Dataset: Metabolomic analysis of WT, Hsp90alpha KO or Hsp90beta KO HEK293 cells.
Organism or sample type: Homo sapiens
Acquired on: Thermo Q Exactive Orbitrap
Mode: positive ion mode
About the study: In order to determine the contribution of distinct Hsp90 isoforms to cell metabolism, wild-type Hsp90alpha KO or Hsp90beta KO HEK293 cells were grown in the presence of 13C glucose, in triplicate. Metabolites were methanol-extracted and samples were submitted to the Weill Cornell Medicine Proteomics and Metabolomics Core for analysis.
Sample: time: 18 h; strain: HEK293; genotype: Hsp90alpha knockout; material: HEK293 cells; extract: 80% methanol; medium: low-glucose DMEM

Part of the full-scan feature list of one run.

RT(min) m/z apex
11.89 150.067 1.1e6
11.89 74.096 6.3e5
11.89 176.031 4.8e5
11.89 224.073 4.1e5
11.91 343.191 1.2e6
11.93 434.110 4.1e6
11.95 645.146 9.9e5
11.95 315.185 5.2e5
11.97 81.045 7.9e5
12.01 212.034 9.2e5
12.03 264.039 1.2e6
12.03 395.109 7.2e5
12.03 234.025 6.9e5
12.05 212.043 1.5e8
12.05 423.078 1.6e7
12.05 132.077 6.9e6
12.05 634.114 4.4e6
12.05 130.159 3.0e6
12.05 845.149 1.7e6
12.05 213.040 1.7e6
12.05 195.016 6.6e5
12.05 343.112 5.6e5
12.05 176.055 5.4e5
12.05 194.032 4.6e5
12.07 74.096 6.6e5
12.07 80.049 5.7e5
12.09 212.051 7.3e5
12.11 114.066 8.0e5
12.13 102.128 4.7e6
12.13 83.060 2.3e6
12.13 205.082 7.4e5
12.13 262.103 4.2e5
12.15 639.072 9.4e5
12.15 118.086 6.3e5
12.17 130.159 2.8e6
12.19 431.046 4.0e5
12.21 242.642 9.4e5
12.21 80.049 5.8e5
12.23 428.036 6.7e6
12.23 608.088 1.9e6
